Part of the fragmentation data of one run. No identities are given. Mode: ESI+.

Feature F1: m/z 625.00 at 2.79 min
<peaks>
99.0081: 151,
130.0656: 228,
147.0448: 246,
204.9820: 207,
215.0531: 179,
261.1318: 1000,
262.1351: 120,
273.0952: 884,
275.1099: 209,
279.0940: 137
</peaks>

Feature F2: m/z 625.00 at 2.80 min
<peaks>
99.0080: 153,
130.0656: 194,
147.0447: 180,
204.9814: 186,
215.0531: 182,
261.1316: 1000,
262.1357: 115,
273.0952: 893,
275.1106: 256,
279.0940: 122
</peaks>

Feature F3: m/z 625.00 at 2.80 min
<peaks>
99.0080: 164,
130.0657: 167,
147.0448: 142,
204.9817: 148,
215.0533: 152,
261.1321: 1000,
262.1351: 118,
273.0953: 921,
274.0990: 111,
275.1103: 315
</peaks>

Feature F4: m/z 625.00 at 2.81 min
<peaks>
99.0083: 164,
130.0652: 142,
147.0444: 133,
204.9812: 135,
215.0535: 147,
261.1317: 1000,
262.1352: 114,
273.0952: 954,
275.1107: 360,
289.0608: 116
</peaks>

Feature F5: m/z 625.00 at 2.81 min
<peaks>
99.0081: 153,
130.0656: 123,
204.9818: 119,
215.0539: 122,
261.1322: 1000,
262.1351: 116,
273.0951: 891,
274.0988: 109,
275.1106: 321,
289.0614: 114
</peaks>

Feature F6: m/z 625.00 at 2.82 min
<peaks>
99.0085: 124,
130.0657: 121,
147.0450: 112,
204.9818: 115,
215.0536: 95,
261.1321: 1000,
262.1358: 116,
273.0954: 722,
275.1106: 213,
279.0948: 88
</peaks>

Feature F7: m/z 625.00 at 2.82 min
<peaks>
99.0088: 83,
130.0653: 95,
147.0452: 112,
204.9822: 121,
215.0530: 94,
261.1320: 1000,
262.1351: 114,
273.0954: 533,
275.1101: 112,
499.2411: 103
</peaks>

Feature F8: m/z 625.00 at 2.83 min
<peaks>
130.0654: 85,
147.0449: 104,
201.0470: 59,
204.9818: 117,
215.0537: 87,
261.1320: 1000,
262.1350: 118,
273.0954: 389,
279.0931: 79,
499.2421: 89
</peaks>

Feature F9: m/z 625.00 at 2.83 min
<peaks>
130.0656: 65,
147.0451: 80,
204.9818: 94,
215.0537: 67,
261.1322: 1000,
262.1350: 114,
273.0959: 240,
277.0977: 43,
279.0941: 54,
499.2415: 43
</peaks>

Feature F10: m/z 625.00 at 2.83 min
<peaks>
130.0647: 44,
147.0452: 59,
204.9814: 72,
215.0533: 57,
261.1321: 1000,
261.2957: 37,
262.1357: 119,
273.0954: 173,
277.0981: 46,
279.0939: 38
</peaks>

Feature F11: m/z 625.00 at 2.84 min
<peaks>
130.0661: 43,
147.0452: 63,
204.9818: 78,
215.0536: 65,
246.9622: 33,
261.1323: 1000,
261.2959: 38,
262.1356: 117,
273.0956: 166,
277.0981: 45
</peaks>

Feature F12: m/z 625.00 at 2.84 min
<peaks>
130.0656: 54,
147.0448: 72,
204.9821: 87,
215.0537: 100,
246.9629: 47,
261.1321: 1000,
262.1353: 114,
273.0952: 232,
277.0980: 46,
279.0938: 45
</peaks>

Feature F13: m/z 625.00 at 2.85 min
<peaks>
120.0575: 74,
130.0662: 88,
147.0451: 116,
204.9820: 128,
215.0536: 182,
246.9625: 91,
261.1322: 1000,
262.1360: 116,
273.0956: 401,
279.0944: 70
</peaks>

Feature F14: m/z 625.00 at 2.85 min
<peaks>
120.0572: 186,
130.0653: 153,
147.0451: 212,
204.9821: 269,
215.0536: 325,
246.9625: 229,
261.1321: 1000,
262.1363: 121,
273.0959: 746,
279.0949: 133
</peaks>

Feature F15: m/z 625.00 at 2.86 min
<peaks>
108.0452: 183,
120.0573: 393,
130.0659: 207,
147.0450: 344,
204.9821: 455,
215.0534: 391,
246.9625: 494,
261.1322: 742,
273.0956: 1000,
279.0945: 209
</peaks>

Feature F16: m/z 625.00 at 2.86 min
<peaks>
108.0450: 271,
120.0575: 619,
130.0656: 201,
147.0452: 390,
204.9818: 579,
215.0533: 340,
246.9623: 786,
261.1323: 341,
273.0959: 1000,
279.0939: 240
</peaks>

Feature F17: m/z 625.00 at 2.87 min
<peaks>
91.0548: 201,
108.0451: 310,
120.0578: 791,
130.0656: 219,
147.0450: 390,
204.9817: 612,
215.0535: 221,
246.9628: 1000,
273.0952: 897,
279.0941: 248
</peaks>

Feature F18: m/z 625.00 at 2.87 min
<peaks>
108.0451: 297,
120.0576: 766,
130.0661: 218,
147.0449: 380,
181.0507: 212,
201.0472: 207,
204.9815: 641,
246.9629: 1000,
273.0956: 849,
279.0941: 273
</peaks>

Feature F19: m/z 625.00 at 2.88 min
<peaks>
108.0450: 271,
120.0576: 767,
147.0450: 460,
160.9920: 258,
177.0555: 280,
181.0512: 253,
204.9820: 979,
246.9626: 975,
273.0954: 1000,
279.0946: 316
</peaks>

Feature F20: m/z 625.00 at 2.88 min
<peaks>
120.0572: 424,
147.0449: 393,
160.9914: 237,
177.0560: 276,
193.9669: 252,
204.9817: 1000,
246.9630: 592,
273.0959: 899,
279.0940: 297,
371.0087: 251
</peaks>

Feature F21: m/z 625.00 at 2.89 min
<peaks>
147.0451: 314,
160.9917: 249,
177.0560: 265,
193.9668: 255,
204.9816: 1000,
246.9630: 262,
273.0955: 686,
279.0939: 259,
281.1483: 232,
371.0092: 290
</peaks>

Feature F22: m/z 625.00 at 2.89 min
<peaks>
121.0288: 207,
147.0452: 259,
160.9915: 229,
177.0555: 225,
193.9668: 282,
204.9815: 1000,
273.0950: 550,
281.1480: 211,
352.9978: 176,
371.0082: 312
</peaks>

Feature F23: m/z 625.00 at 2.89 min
<peaks>
121.0286: 182,
147.0449: 223,
160.9912: 230,
177.0553: 190,
193.9667: 277,
204.9815: 1000,
273.0956: 468,
279.0941: 152,
352.9979: 186,
371.0083: 323
</peaks>

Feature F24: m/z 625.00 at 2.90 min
<peaks>
121.0288: 183,
147.0453: 203,
160.9919: 209,
177.0559: 174,
193.9671: 279,
204.9818: 1000,
273.0956: 445,
293.0306: 148,
352.9985: 192,
371.0087: 323
</peaks>

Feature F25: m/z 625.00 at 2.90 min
<peaks>
121.0286: 174,
147.0452: 206,
160.9915: 212,
177.0555: 163,
193.9668: 265,
204.9816: 1000,
273.0954: 513,
293.0309: 147,
352.9981: 183,
371.0091: 357
</peaks>

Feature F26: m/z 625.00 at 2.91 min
<peaks>
121.0282: 188,
147.0453: 249,
160.9914: 228,
177.0554: 214,
193.9670: 287,
204.9814: 1000,
273.0950: 688,
293.0304: 140,
352.9986: 200,
371.0084: 334
</peaks>

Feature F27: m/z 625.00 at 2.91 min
<peaks>
96.0451: 192,
121.0283: 209,
145.0240: 179,
147.0451: 289,
160.9916: 228,
177.0557: 326,
193.9668: 259,
204.9815: 1000,
273.0951: 957,
371.0083: 303
</peaks>

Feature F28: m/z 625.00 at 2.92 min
<peaks>
96.0451: 209,
145.0271: 163,
147.0448: 270,
158.0973: 159,
177.0558: 368,
204.9819: 609,
273.0956: 1000,
279.0950: 154,
371.0090: 169,
393.2484: 150
</peaks>

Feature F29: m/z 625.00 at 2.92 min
<peaks>
96.0452: 289,
145.0288: 252,
147.0450: 331,
158.0972: 194,
177.0556: 561,
204.9815: 326,
273.0957: 1000,
279.0942: 177,
340.1194: 235,
393.2479: 160
</peaks>

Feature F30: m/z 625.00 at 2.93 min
<peaks>
96.0450: 377,
145.0289: 399,
147.0453: 417,
158.0968: 302,
177.0554: 970,
273.0958: 1000,
279.0941: 211,
323.1728: 242,
325.0972: 200,
340.1193: 380
</peaks>

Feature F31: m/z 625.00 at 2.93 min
<peaks>
96.0447: 271,
145.0286: 372,
147.0448: 404,
158.0969: 337,
177.0554: 1000,
273.0952: 664,
279.0941: 193,
323.1722: 229,
325.0957: 192,
340.1186: 337
</peaks>

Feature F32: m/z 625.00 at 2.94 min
<peaks>
84.9597: 198,
96.0450: 240,
145.0291: 405,
147.0451: 516,
158.0968: 414,
177.0554: 1000,
201.0477: 199,
273.0953: 574,
323.1716: 230,
340.1192: 330
</peaks>

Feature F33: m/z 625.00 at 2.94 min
<peaks>
84.9600: 235,
127.0983: 277,
145.0289: 366,
147.0450: 773,
158.0965: 460,
177.0554: 1000,
214.1451: 237,
273.0957: 593,
279.0942: 216,
393.2474: 226
</peaks>

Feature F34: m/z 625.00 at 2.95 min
<peaks>
84.9603: 277,
127.0982: 412,
145.0295: 308,
147.0448: 1000,
158.0971: 406,
177.0554: 823,
214.1446: 288,
273.0966: 534,
279.0937: 264,
393.2485: 251
</peaks>

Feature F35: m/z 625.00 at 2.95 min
<peaks>
84.9602: 234,
119.0501: 214,
127.0979: 431,
145.0291: 210,
147.0449: 1000,
158.0967: 282,
177.0555: 577,
214.1442: 254,
273.0959: 368,
393.2481: 214
</peaks>

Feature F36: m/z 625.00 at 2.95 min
<peaks>
84.9605: 267,
119.0497: 199,
127.0982: 377,
145.0290: 202,
147.0448: 1000,
177.0552: 540,
201.0471: 195,
214.1445: 267,
273.0964: 362,
279.0936: 227
</peaks>

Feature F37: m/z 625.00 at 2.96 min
<peaks>
84.9601: 264,
114.1019: 202,
127.0986: 274,
145.0291: 265,
147.0450: 1000,
177.0552: 685,
214.1444: 246,
273.0962: 390,
279.0929: 218,
393.2466: 195
</peaks>

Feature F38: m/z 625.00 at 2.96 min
<peaks>
84.9601: 282,
114.1020: 258,
145.0292: 378,
147.0452: 1000,
177.0554: 916,
214.1440: 241,
273.0956: 367,
279.0931: 216,
307.1775: 249,
393.2476: 194
</peaks>

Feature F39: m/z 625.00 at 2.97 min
<peaks>
84.9604: 222,
114.1022: 256,
145.0292: 403,
147.0454: 814,
177.0552: 1000,
201.0475: 159,
214.1444: 169,
273.0952: 248,
279.0940: 191,
307.1776: 271
</peaks>

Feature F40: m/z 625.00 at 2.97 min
<peaks>
84.9603: 180,
114.1025: 243,
145.0289: 382,
147.0455: 747,
177.0553: 1000,
201.0478: 143,
214.1445: 147,
273.0953: 164,
279.0941: 173,
307.1772: 270
</peaks>

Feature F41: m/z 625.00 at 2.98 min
<peaks>
84.9601: 161,
114.1015: 281,
138.0553: 148,
145.0287: 356,
147.0452: 840,
177.0551: 1000,
201.0478: 139,
279.0938: 172,
307.1775: 277,
393.2473: 141
</peaks>

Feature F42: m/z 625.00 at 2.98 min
<peaks>
84.9605: 189,
114.1016: 277,
138.0553: 175,
145.0291: 274,
147.0457: 1000,
177.0552: 744,
201.0475: 165,
279.0938: 179,
281.1483: 178,
307.1778: 211
</peaks>

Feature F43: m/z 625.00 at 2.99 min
<peaks>
84.9603: 161,
105.0342: 151,
114.1019: 226,
138.0553: 167,
145.0290: 179,
147.0453: 1000,
177.0553: 488,
201.0472: 164,
279.0939: 188,
281.1475: 172
</peaks>

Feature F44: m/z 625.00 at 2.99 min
<peaks>
84.9602: 151,
105.0341: 181,
114.1010: 210,
119.0496: 144,
138.0556: 143,
147.0453: 1000,
177.0554: 238,
277.1661: 148,
279.0930: 139,
317.1224: 151
</peaks>

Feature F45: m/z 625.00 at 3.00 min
<peaks>
84.9601: 102,
105.0339: 161,
114.1018: 159,
119.0499: 126,
147.0450: 1000,
148.0485: 96,
177.0553: 111,
277.1665: 165,
279.0934: 104,
317.1220: 104
</peaks>

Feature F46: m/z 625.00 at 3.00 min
<peaks>
105.0339: 112,
114.1021: 144,
119.0495: 129,
147.0450: 1000,
148.0484: 97,
217.1347: 77,
218.1202: 89,
277.1665: 156,
279.0941: 76,
317.1211: 74
</peaks>

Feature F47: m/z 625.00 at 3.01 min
<peaks>
105.0338: 78,
114.1027: 137,
119.0497: 130,
147.0450: 1000,
148.0482: 95,
217.1350: 83,
218.1200: 96,
260.1404: 79,
277.1666: 169,
317.1213: 57
</peaks>

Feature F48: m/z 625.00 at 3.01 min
<peaks>
91.0545: 71,
114.1023: 132,
119.0497: 133,
147.0449: 1000,
148.0478: 92,
217.1347: 83,
218.1199: 86,
260.1407: 80,
277.1667: 169,
317.1219: 68
</peaks>

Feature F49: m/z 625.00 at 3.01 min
<peaks>
114.1026: 154,
119.0495: 116,
147.0452: 1000,
148.0484: 92,
218.1197: 84,
260.1404: 82,
277.1666: 170,
279.0934: 80,
317.1214: 81,
393.2475: 83
</peaks>

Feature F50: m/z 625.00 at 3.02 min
<peaks>
77.0392: 149,
84.9601: 225,
91.0548: 106,
114.1026: 195,
119.0498: 94,
147.0456: 1000,
277.1672: 174,
317.1221: 141,
319.1381: 126,
393.2487: 107
</peaks>

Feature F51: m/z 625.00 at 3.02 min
<peaks>
84.9604: 136,
114.1023: 229,
147.0453: 1000,
173.0244: 142,
277.1669: 180,
279.0936: 151,
305.1581: 173,
317.1212: 304,
319.1370: 221,
393.2473: 222
</peaks>

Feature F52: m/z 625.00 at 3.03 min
<peaks>
84.9599: 260,
114.1018: 338,
138.0555: 288,
147.0450: 1000,
173.0244: 331,
279.0938: 263,
305.1573: 368,
317.1212: 661,
319.1366: 406,
393.2470: 417
</peaks>

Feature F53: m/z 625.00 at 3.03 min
<peaks>
84.9603: 286,
114.1016: 325,
138.0558: 374,
147.0454: 696,
173.0233: 358,
279.0938: 336,
305.1581: 567,
317.1212: 1000,
319.1368: 514,
393.2475: 467
</peaks>

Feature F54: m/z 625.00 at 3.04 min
<peaks>
84.9601: 282,
138.0558: 353,
147.0450: 444,
173.0244: 269,
201.0478: 269,
279.0941: 293,
305.1581: 654,
317.1213: 1000,
319.1369: 486,
393.2475: 462
</peaks>

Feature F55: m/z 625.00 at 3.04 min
<peaks>
84.9602: 266,
121.0661: 245,
138.0559: 257,
147.0454: 396,
201.0471: 240,
279.0939: 297,
305.1590: 864,
317.1216: 1000,
319.1364: 589,
393.2483: 527
</peaks>

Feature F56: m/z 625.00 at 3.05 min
<peaks>
84.9601: 248,
121.0652: 219,
130.0508: 235,
147.0447: 320,
201.0475: 222,
279.0933: 271,
305.1580: 1000,
317.1217: 836,
319.1366: 618,
393.2473: 513
</peaks>

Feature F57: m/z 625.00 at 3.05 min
<peaks>
84.9603: 215,
130.0509: 215,
147.0447: 255,
177.0557: 202,
207.0660: 190,
279.0930: 220,
305.1579: 1000,
317.1214: 506,
319.1368: 511,
393.2477: 424
</peaks>

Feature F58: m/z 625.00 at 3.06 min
<peaks>
84.9600: 174,
130.0509: 193,
147.0445: 198,
201.0478: 151,
207.0661: 155,
279.0934: 178,
305.1577: 1000,
317.1213: 360,
319.1363: 403,
393.2483: 324
</peaks>

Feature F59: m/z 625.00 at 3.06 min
<peaks>
84.9603: 141,
130.0515: 182,
147.0452: 174,
201.0476: 124,
207.0663: 163,
279.0936: 158,
305.1582: 1000,
317.1208: 256,
319.1372: 292,
393.2467: 242
</peaks>

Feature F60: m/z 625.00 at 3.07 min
<peaks>
121.0656: 122,
130.0510: 140,
147.0452: 158,
207.0666: 125,
279.0934: 142,
305.1582: 1000,
306.1615: 131,
317.1206: 191,
319.1373: 227,
393.2478: 203
</peaks>

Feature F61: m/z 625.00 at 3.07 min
<peaks>
121.0655: 113,
130.0520: 145,
147.0449: 143,
207.0658: 104,
279.0937: 119,
305.1579: 1000,
306.1616: 122,
317.1208: 162,
319.1366: 160,
393.2474: 182
</peaks>

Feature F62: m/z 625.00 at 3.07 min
<peaks>
121.0659: 110,
130.0508: 126,
147.0449: 147,
177.0555: 95,
279.0937: 116,
305.1577: 1000,
306.1616: 127,
317.1208: 143,
319.1365: 148,
393.2476: 174
</peaks>

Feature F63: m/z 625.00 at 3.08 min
<peaks>
121.0655: 119,
130.0517: 152,
147.0449: 123,
177.0560: 98,
279.0944: 98,
305.1581: 1000,
306.1628: 132,
317.1212: 130,
319.1371: 129,
393.2480: 167
</peaks>

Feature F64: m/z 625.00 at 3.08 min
<peaks>
84.0449: 94,
121.0653: 127,
130.0511: 173,
147.0449: 116,
279.0934: 92,
305.1577: 1000,
306.1620: 123,
317.1206: 149,
319.1364: 117,
393.2476: 151
</peaks>

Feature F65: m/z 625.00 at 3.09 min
<peaks>
84.0446: 114,
100.1123: 95,
121.0654: 121,
130.0513: 191,
147.0453: 106,
305.1582: 1000,
306.1624: 126,
317.1215: 185,
319.1369: 126,
393.2478: 156
</peaks>

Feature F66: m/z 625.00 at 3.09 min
<peaks>
84.0446: 107,
100.1128: 98,
121.0654: 99,
130.0514: 205,
147.0451: 85,
305.1579: 1000,
306.1618: 119,
317.1211: 238,
319.1367: 140,
393.2472: 152
</peaks>

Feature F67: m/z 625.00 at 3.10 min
<peaks>
84.0449: 95,
130.0510: 169,
147.0452: 80,
212.1296: 86,
279.0932: 91,
305.1574: 1000,
306.1616: 134,
317.1214: 252,
319.1371: 149,
393.2479: 157
</peaks>

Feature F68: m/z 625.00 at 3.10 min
<peaks>
84.9606: 64,
130.0515: 108,
147.0444: 60,
201.0476: 61,
279.0926: 76,
305.1579: 1000,
306.1617: 123,
317.1210: 221,
319.1363: 132,
393.2476: 159
</peaks>

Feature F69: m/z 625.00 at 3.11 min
<peaks>
147.0454: 63,
201.0469: 58,
279.0933: 75,
305.1578: 1000,
306.1617: 130,
317.1210: 166,
319.1364: 133,
393.2471: 172,
425.1435: 58,
451.2151: 62
</peaks>

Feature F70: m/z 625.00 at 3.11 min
<peaks>
84.9604: 55,
147.0450: 54,
279.0935: 60,
305.1580: 1000,
306.1620: 126,
317.1209: 94,
319.1376: 120,
333.1153: 63,
393.2474: 169,
451.2161: 57
</peaks>

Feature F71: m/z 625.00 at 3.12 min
<peaks>
147.0446: 51,
202.0454: 54,
279.0934: 67,
305.1581: 1000,
306.1622: 132,
317.1208: 51,
319.1374: 123,
333.1165: 70,
393.2478: 174,
451.2156: 55
</peaks>

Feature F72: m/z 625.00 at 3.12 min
<peaks>
147.0451: 54,
201.0480: 49,
202.0453: 49,
279.0934: 64,
305.1580: 1000,
306.1621: 135,
319.1376: 164,
333.1164: 56,
393.2480: 187,
451.2150: 49
</peaks>

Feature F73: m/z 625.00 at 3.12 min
<peaks>
130.1597: 66,
147.0451: 47,
201.0477: 46,
261.1313: 63,
279.0935: 65,
305.1581: 1000,
306.1624: 129,
319.1374: 224,
393.2478: 198,
451.2160: 45
</peaks>

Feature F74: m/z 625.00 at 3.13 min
<peaks>
130.1596: 66,
147.0444: 50,
177.0554: 43,
261.1318: 72,
279.0933: 56,
305.1577: 1000,
306.1618: 127,
319.1371: 261,
393.2475: 210,
451.2151: 45
</peaks>

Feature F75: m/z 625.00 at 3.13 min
<peaks>
130.1591: 52,
147.0447: 40,
177.0553: 42,
261.1321: 54,
279.0937: 48,
305.1578: 1000,
306.1614: 127,
319.1370: 206,
393.2473: 216,
425.1425: 44
</peaks>

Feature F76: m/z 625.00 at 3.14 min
<peaks>
130.1601: 33,
147.0450: 32,
279.0932: 36,
305.1581: 1000,
305.3351: 32,
306.1621: 124,
319.1376: 109,
393.2476: 222,
394.2518: 46,
425.1436: 33
</peaks>

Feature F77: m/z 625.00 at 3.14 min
<peaks>
147.0454: 27,
177.0553: 24,
279.0933: 26,
305.1582: 1000,
305.3351: 37,
306.1619: 134,
307.1652: 23,
319.1373: 49,
393.2476: 221,
394.2504: 43
</peaks>

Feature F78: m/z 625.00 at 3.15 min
<peaks>
147.0452: 26,
177.0554: 22,
279.0932: 24,
305.1582: 1000,
305.3350: 39,
306.1619: 141,
307.1656: 26,
321.1273: 22,
393.2480: 223,
394.2514: 42
</peaks>

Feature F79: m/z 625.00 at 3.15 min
<peaks>
84.9602: 24,
147.0450: 31,
177.0555: 24,
279.0941: 29,
305.1580: 1000,
305.3349: 37,
306.1616: 133,
307.1657: 24,
393.2479: 236,
394.2501: 43
</peaks>

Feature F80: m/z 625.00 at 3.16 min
<peaks>
84.9600: 38,
138.0664: 35,
147.0447: 47,
177.0550: 33,
279.0927: 38,
305.1578: 1000,
305.3348: 32,
306.1621: 132,
393.2476: 319,
394.2505: 60
</peaks>

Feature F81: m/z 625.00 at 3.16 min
<peaks>
84.9602: 80,
147.0448: 90,
177.0553: 74,
201.0477: 74,
279.0935: 91,
284.1288: 63,
305.1578: 1000,
306.1612: 124,
393.2478: 735,
394.2517: 149
</peaks>

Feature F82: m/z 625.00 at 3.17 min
<peaks>
84.9601: 71,
147.0449: 99,
177.0553: 91,
201.0486: 76,
279.0929: 79,
284.1289: 88,
305.1582: 427,
393.2479: 1000,
394.2510: 194,
451.2166: 60
</peaks>

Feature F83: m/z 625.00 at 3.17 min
<peaks>
84.9604: 65,
114.0938: 54,
147.0454: 93,
177.0548: 73,
201.0480: 52,
279.0934: 69,
284.1292: 95,
305.1578: 150,
393.2480: 1000,
394.2507: 195
</peaks>

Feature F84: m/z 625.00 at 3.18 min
<peaks>
84.9601: 80,
147.0450: 108,
177.0549: 92,
201.0471: 69,
207.0655: 65,
279.0931: 80,
284.1291: 102,
305.1574: 69,
393.2478: 1000,
394.2505: 200
</peaks>

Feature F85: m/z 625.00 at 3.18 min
<peaks>
84.9600: 120,
147.0449: 194,
177.0554: 148,
201.0477: 91,
207.0661: 138,
279.0939: 119,
284.1296: 107,
393.2479: 1000,
394.2508: 193,
425.1430: 96
</peaks>

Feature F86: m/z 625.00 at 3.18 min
<peaks>
84.9600: 191,
114.1007: 151,
147.0450: 342,
177.0556: 291,
201.0479: 180,
207.0658: 344,
279.0930: 212,
393.2477: 1000,
394.2497: 189,
425.1430: 196
</peaks>

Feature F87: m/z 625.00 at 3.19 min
<peaks>
84.9600: 341,
91.0541: 249,
147.0448: 626,
177.0556: 528,
201.0475: 358,
207.0661: 589,
279.0938: 459,
337.1871: 279,
393.2470: 1000,
425.1439: 438
</peaks>

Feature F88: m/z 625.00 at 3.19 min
<peaks>
84.9601: 552,
91.0548: 371,
147.0449: 1000,
177.0551: 892,
201.0478: 439,
207.0656: 748,
279.0928: 602,
337.1868: 365,
393.2463: 863,
425.1419: 956
</peaks>

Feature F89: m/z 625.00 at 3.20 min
<peaks>
84.9600: 433,
91.0542: 280,
112.1126: 318,
147.0447: 715,
177.0555: 693,
201.0470: 370,
207.0659: 401,
279.0937: 452,
393.2464: 434,
425.1425: 1000
</peaks>

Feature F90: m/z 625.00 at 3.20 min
<peaks>
84.9603: 373,
91.0553: 258,
112.1127: 304,
147.0447: 592,
177.0549: 613,
201.0481: 299,
207.0663: 263,
279.0938: 358,
393.2474: 313,
425.1423: 1000
</peaks>

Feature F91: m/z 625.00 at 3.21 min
<peaks>
84.9601: 394,
91.0545: 305,
112.1128: 290,
147.0451: 675,
177.0550: 731,
201.0470: 337,
275.1464: 275,
279.0936: 427,
393.2470: 313,
425.1427: 1000
</peaks>

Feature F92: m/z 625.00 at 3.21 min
<peaks>
84.9600: 468,
112.1130: 335,
145.0285: 312,
147.0448: 772,
177.0553: 1000,
201.0481: 479,
279.0931: 494,
380.2159: 320,
393.2479: 381,
425.1422: 969
</peaks>

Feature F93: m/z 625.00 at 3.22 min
<peaks>
84.9604: 314,
145.0291: 337,
147.0449: 553,
177.0554: 1000,
201.0482: 279,
279.0935: 373,
380.2163: 372,
393.2467: 276,
425.1426: 535,
470.3714: 319
</peaks>

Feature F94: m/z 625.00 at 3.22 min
<peaks>
84.9602: 197,
145.0291: 326,
147.0450: 291,
177.0551: 1000,
279.0939: 173,
307.1765: 265,
380.2169: 269,
393.2473: 189,
425.1427: 280,
470.3708: 214
</peaks>

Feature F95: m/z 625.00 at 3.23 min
<peaks>
84.9600: 124,
114.1018: 127,
145.0289: 335,
147.0443: 160,
177.0550: 1000,
307.1766: 260,
380.2161: 167,
393.2466: 141,
425.1420: 180,
470.3705: 126
</peaks>

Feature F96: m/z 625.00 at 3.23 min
<peaks>
84.9602: 110,
114.1021: 117,
145.0291: 344,
147.0447: 133,
177.0553: 1000,
275.1459: 120,
307.1772: 279,
392.2153: 127,
393.2466: 118,
425.1418: 196
</peaks>

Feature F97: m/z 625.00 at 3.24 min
<peaks>
84.9601: 128,
114.1017: 129,
145.0288: 337,
147.0443: 136,
177.0550: 1000,
275.1476: 155,
307.1771: 285,
392.2153: 159,
393.2451: 163,
425.1424: 362
</peaks>

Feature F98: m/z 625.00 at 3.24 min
<peaks>
112.0397: 192,
145.0289: 341,
147.0444: 188,
177.0554: 1000,
275.1473: 179,
307.1777: 276,
389.1787: 185,
392.2158: 184,
393.2464: 234,
425.1427: 742
</peaks>

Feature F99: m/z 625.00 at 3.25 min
<peaks>
84.9602: 221,
112.0398: 227,
145.0292: 280,
147.0450: 249,
177.0553: 731,
279.0941: 221,
389.1777: 265,
392.2152: 213,
393.2461: 339,
425.1422: 1000
</peaks>

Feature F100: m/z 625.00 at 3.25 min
<peaks>
84.9603: 278,
147.0454: 340,
177.0555: 466,
279.0928: 258,
380.2162: 335,
389.1792: 360,
392.2149: 236,
393.2464: 447,
425.1425: 1000,
617.1490: 247
</peaks>

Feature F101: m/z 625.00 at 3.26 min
<peaks>
84.9603: 313,
147.0450: 419,
177.0555: 406,
279.0938: 329,
380.2154: 396,
389.1786: 508,
392.2158: 357,
393.2453: 670,
425.1425: 1000,
617.1493: 414
</peaks>

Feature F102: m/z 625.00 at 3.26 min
<peaks>
84.9600: 519,
147.0442: 582,
201.0479: 405,
279.0931: 482,
380.2146: 513,
389.1785: 645,
392.2153: 495,
393.2462: 1000,
425.1426: 983,
617.1478: 708
</peaks>

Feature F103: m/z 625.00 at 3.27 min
<peaks>
84.9599: 482,
147.0446: 668,
169.0767: 466,
201.0473: 518,
279.0933: 577,
380.2159: 447,
389.1776: 694,
393.2462: 1000,
425.1423: 783,
617.1475: 903
</peaks>

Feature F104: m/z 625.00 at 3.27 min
<peaks>
147.0450: 526,
169.0767: 435,
201.0473: 415,
204.9813: 440,
279.0942: 492,
351.1055: 431,
389.1789: 546,
393.2474: 1000,
425.1433: 429,
617.1498: 781
</peaks>

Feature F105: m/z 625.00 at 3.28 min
<peaks>
147.0451: 325,
169.0766: 302,
204.9818: 309,
279.0939: 251,
313.0724: 256,
351.1061: 288,
357.0195: 276,
389.1786: 331,
393.2476: 1000,
617.1493: 541
</peaks>

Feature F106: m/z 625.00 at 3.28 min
<peaks>
147.0449: 211,
169.0769: 152,
204.9816: 222,
279.0937: 176,
357.0197: 189,
385.9725: 188,
389.1790: 171,
393.2478: 1000,
394.2504: 194,
617.1486: 310
</peaks>

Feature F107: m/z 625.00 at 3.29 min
<peaks>
147.0449: 223,
204.9814: 212,
279.0942: 158,
357.0194: 176,
385.9729: 176,
389.1789: 166,
393.2480: 1000,
394.2498: 211,
425.1438: 151,
617.1494: 292
</peaks>

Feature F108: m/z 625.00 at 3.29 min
<peaks>
147.0448: 367,
204.9811: 272,
279.0937: 195,
357.0191: 237,
385.9727: 214,
389.1778: 250,
393.2475: 1000,
394.2492: 208,
425.1430: 211,
617.1484: 359
</peaks>

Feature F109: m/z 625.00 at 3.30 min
<peaks>
147.0447: 772,
149.0238: 289,
204.9814: 466,
279.0934: 303,
357.0196: 406,
385.9730: 397,
389.1785: 511,
393.2472: 1000,
425.1425: 344,
617.1485: 596
</peaks>

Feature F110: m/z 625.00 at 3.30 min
<peaks>
147.0446: 1000,
204.9815: 552,
279.0937: 398,
357.0190: 461,
363.1630: 437,
385.9728: 462,
389.1787: 554,
393.2464: 588,
425.1425: 397,
617.1478: 665
</peaks>

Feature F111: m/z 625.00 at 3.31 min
<peaks>
147.0450: 1000,
149.0240: 418,
204.9817: 602,
279.0936: 470,
357.0196: 542,
363.1632: 497,
385.9725: 482,
389.1783: 433,
425.1432: 463,
617.1484: 685
</peaks>

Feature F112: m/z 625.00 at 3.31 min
<peaks>
147.0447: 1000,
149.0237: 642,
204.9812: 923,
279.0931: 470,
349.1836: 688,
357.0191: 771,
363.1634: 743,
385.9726: 753,
425.1430: 873,
617.1494: 816
</peaks>

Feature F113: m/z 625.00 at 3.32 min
<peaks>
147.0450: 480,
149.0234: 482,
204.9812: 775,
349.1831: 701,
357.0192: 692,
363.1628: 607,
385.9725: 625,
425.1425: 1000,
470.3703: 359,
617.1483: 561
</peaks>

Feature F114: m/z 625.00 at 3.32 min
<peaks>
147.0446: 272,
149.0234: 383,
204.9810: 593,
207.0661: 315,
349.1834: 763,
357.0190: 551,
363.1629: 489,
385.9723: 539,
425.1425: 1000,
617.1482: 430
</peaks>

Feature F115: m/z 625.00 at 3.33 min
<peaks>
84.9600: 408,
149.0237: 336,
204.9816: 567,
207.0665: 605,
349.1845: 1000,
357.0197: 450,
363.1640: 435,
385.9741: 484,
425.1437: 634,
617.1516: 311
</peaks>

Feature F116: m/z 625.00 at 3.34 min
<peaks>
175.0396: 280,
204.9812: 315,
207.0659: 734,
337.1882: 270,
349.1839: 1000,
357.0190: 309,
363.1631: 336,
385.9729: 290,
425.1424: 262,
617.1488: 237
</peaks>

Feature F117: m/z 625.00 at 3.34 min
<peaks>
175.0397: 214,
204.9814: 172,
207.0659: 579,
255.0849: 159,
337.1877: 240,
349.1840: 1000,
350.1870: 146,
357.0190: 151,
363.1637: 227,
385.9727: 156
</peaks>

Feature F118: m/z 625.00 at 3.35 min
<peaks>
147.0451: 92,
175.0396: 122,
207.0660: 344,
255.0849: 125,
279.0940: 87,
337.1884: 146,
349.1841: 1000,
350.1873: 149,
363.1634: 163,
617.1500: 96
</peaks>

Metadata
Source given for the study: cover crops
Preparation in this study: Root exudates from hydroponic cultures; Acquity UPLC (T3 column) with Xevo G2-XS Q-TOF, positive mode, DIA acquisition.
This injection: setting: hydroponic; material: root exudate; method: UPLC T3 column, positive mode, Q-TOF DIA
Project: CoverCrop RootExudates LCMS/MS DIA
Keywords: cover crops, root exudates
